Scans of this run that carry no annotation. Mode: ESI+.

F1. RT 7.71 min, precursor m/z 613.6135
318.9575 25
354.0433 15
381.1165 27
389.8526 10
406.9616 21
466.1155 24
467.0912 68
468.0752 16
485.1210 83
486.0732 18
568.1470 100
569.2612 21
596.2090 91
597.2083 33

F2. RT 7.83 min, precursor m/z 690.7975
246.9619 15
269.9870 9
297.9444 5
375.0624 11
376.0976 4
426.0745 8
466.0363 5
512.1326 6
654.3104 13
655.3167 16
656.3294 4
672.2950 100
673.3243 45
674.3475 15

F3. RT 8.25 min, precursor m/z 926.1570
361.1365 4
511.2247 3
512.1528 3
591.8881 3
653.3894 10
727.0986 5
829.6089 11
830.5796 6
847.5462 100
848.4981 17
848.7910 4
849.6033 5
865.5081 24
866.6618 8

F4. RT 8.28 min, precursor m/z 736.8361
274.8034 8
324.9129 8
522.3003 54
523.3646 9
607.4181 12
608.4086 11
673.2769 7
701.2960 17
706.0698 9
718.3585 100
718.9565 9
719.2526 26
719.4382 14
720.3398 12

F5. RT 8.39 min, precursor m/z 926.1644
570.1784 16
631.1713 24
657.1444 20
660.3074 16
701.6786 17
713.1784 15
737.3264 20
781.7405 17
807.6782 25
838.3345 15
844.5545 37
845.6071 21
847.6080 100
895.3206 14

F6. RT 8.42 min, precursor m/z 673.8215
231.9522 23
373.0528 13
442.0735 36
511.1510 15
526.2567 13
544.2407 13
636.1005 13
639.3589 24
640.2958 16
645.3509 15
655.3294 31
656.3328 73
657.3656 100
658.3373 37

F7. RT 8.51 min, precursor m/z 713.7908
549.1790 22
551.1900 21
568.2748 19
569.1410 59
650.1886 27
669.3177 30
670.3063 23
678.2969 37
694.2663 99
695.2786 100
695.4958 18
696.2792 50
697.2964 56
698.2924 30

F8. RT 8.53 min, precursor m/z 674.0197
246.9358 49
426.0787 19
511.1354 40
512.1938 15
517.0865 30
518.1085 18
529.1273 13
546.1338 17
636.3510 15
637.2238 14
654.2780 100
655.3353 62
656.2855 41
657.2571 32

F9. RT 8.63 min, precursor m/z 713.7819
567.2958 23
568.2190 15
569.0933 97
570.1034 55
571.0852 21
585.1367 29
586.2869 17
668.2577 34
679.2654 14
694.3521 31
695.3799 93
696.2902 100
696.3979 16
697.3206 57

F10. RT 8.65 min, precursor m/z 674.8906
247.0264 20
373.0851 8
442.1166 12
512.1750 23
517.0619 47
518.0885 14
519.1244 10
547.1130 10
571.2882 8
638.2888 8
655.3173 100
656.2971 77
657.2688 37
658.4301 12

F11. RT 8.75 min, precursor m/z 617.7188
214.0011 8
232.0075 39
261.1161 52
262.1295 7
317.1104 22
335.0397 12
358.0777 8
386.1019 15
453.0818 9
471.1358 29
599.2285 37
600.2168 100
601.2665 34
602.2328 12

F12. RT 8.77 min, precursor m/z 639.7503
405.0036 19
407.0340 17
493.1311 42
494.1408 33
495.1949 51
511.1982 58
512.2288 27
513.1895 99
594.2416 97
595.2793 48
596.2720 100
622.2504 75
623.2376 37
624.2714 79

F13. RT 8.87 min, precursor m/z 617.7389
261.0443 100
282.8569 27
317.0376 37
318.0962 37
334.9912 23
360.0803 31
385.9504 25
387.4604 22
388.0763 67
473.1299 29
582.1780 22
599.0925 19
600.1346 60
602.2934 20

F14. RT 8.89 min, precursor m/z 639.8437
348.8847 27
409.0309 34
493.2691 27
495.1557 55
511.1960 51
512.1719 18
513.1771 41
594.2617 29
595.1978 36
596.2344 100
597.2365 30
622.1491 35
623.1557 18
624.2805 78

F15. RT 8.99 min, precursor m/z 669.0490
393.0018 5
463.0236 9
513.0557 4
525.1404 5
573.0883 4
606.2896 23
607.2726 12
622.3160 7
624.2673 100
625.3173 37
626.3358 10
650.2363 13
651.2570 8
652.1129 6

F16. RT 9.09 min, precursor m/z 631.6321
231.9872 32
275.1187 26
282.9912 12
318.0916 19
331.1352 15
349.0939 11
400.0717 24
467.1322 10
485.1544 21
595.2622 11
596.2493 11
613.3045 33
614.2694 100
615.2396 20

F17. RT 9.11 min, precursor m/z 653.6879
404.9772 14
506.2531 11
507.2038 54
508.2254 16
511.1781 11
525.2150 73
526.1992 28
527.2076 20
608.2695 100
609.2742 45
610.2863 32
636.2897 97
637.2504 30
638.2449 12

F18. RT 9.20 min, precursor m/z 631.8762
246.9574 42
275.0741 59
317.0623 56
318.0257 74
335.1074 36
386.0474 55
471.0418 35
478.1335 40
485.2377 37
587.4554 36
596.1562 50
613.3294 63
614.3152 100
615.2228 82

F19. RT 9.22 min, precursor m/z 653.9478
507.1517 60
509.3012 43
511.2857 47
513.2097 33
525.2090 88
527.2313 43
608.2417 100
609.2682 57
610.3097 95
611.3206 48
636.2445 80
637.2374 61
638.1984 56
638.3500 33

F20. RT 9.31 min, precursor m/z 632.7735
232.0167 100
275.0511 58
318.0190 67
335.0531 71
337.1779 56
343.6790 43
374.8657 50
377.2096 63
402.1595 42
530.3031 73
614.2634 44
615.2956 52
616.2286 43
617.4905 43

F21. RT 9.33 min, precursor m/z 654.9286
322.8658 18
387.8665 22
441.9602 47
507.2269 39
525.3605 38
566.1362 26
576.1156 23
590.1157 21
591.3380 20
608.2108 22
608.4153 26
609.2672 100
610.1792 19
636.1862 58

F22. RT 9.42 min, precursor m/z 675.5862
213.9213 3
231.9991 6
282.9954 3
426.0967 3
639.3045 6
640.2907 13
641.3495 4
657.3593 100
658.3145 59
659.3055 21

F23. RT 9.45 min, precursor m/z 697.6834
551.2397 63
552.2607 21
569.2301 73
570.2328 27
571.2689 13
634.2790 16
652.3217 100
653.3199 39
654.3168 20
669.2778 14
679.3122 37
680.3015 67
681.3120 19
682.3378 12

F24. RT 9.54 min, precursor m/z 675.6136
231.9933 14
301.1660 9
322.8970 7
375.1822 7
404.9616 15
425.8608 7
426.0907 7
511.1825 10
641.2536 7
656.4625 8
657.2758 100
658.2886 49
659.3250 29
660.2115 7

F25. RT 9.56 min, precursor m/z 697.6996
432.9233 48
434.9139 55
551.2731 36
552.2415 20
569.2993 60
570.2662 36
571.1174 23
572.3076 21
652.3794 100
653.3210 21
654.3387 42
679.3438 28
680.3478 41
681.3528 35

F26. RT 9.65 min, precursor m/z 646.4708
213.9070 12
230.9771 12
231.9181 25
283.0076 12
289.1386 18
344.9987 12
364.3568 10
414.0779 10
499.1812 32
519.1289 10
548.2411 10
627.2759 39
628.2943 100
629.2178 27

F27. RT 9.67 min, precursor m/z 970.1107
427.0688 20
497.0793 19
598.1534 19
638.2830 24
639.2894 9
645.1962 8
656.1998 31
657.3391 100
658.2624 8
789.0161 9
799.3381 9
879.3392 8
950.6207 11
952.5816 11

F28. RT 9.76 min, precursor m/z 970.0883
546.3031 28
642.3030 26
656.2229 29
657.2941 100
744.2002 22
760.4692 30
834.5171 25
847.2994 29
890.5714 50
891.4121 43
948.6160 26
950.0222 24
951.5739 41
952.6868 28

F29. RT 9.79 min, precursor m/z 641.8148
324.9976 8
382.0616 17
383.0649 10
427.0865 8
494.1390 19
495.1018 29
496.2478 16
513.1827 78
514.2057 25
596.3122 100
597.2946 20
624.2875 88
625.2878 37
626.2192 7

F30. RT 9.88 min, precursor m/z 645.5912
231.9479 45
289.0957 55
290.1415 10
345.1530 25
346.0869 15
363.0793 19
386.0918 20
414.0844 43
481.0766 21
499.2730 13
610.3082 16
627.3283 54
628.3233 100
629.2936 28

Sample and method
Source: Fungi
Instrument: amaZon X
Preparation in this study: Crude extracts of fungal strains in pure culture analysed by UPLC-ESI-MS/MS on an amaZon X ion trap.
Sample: method: UPLC-ESI-MS/MS, amaZon X; material: crude extract of pure fungal culture; setting: root endosphere isolate
Dataset: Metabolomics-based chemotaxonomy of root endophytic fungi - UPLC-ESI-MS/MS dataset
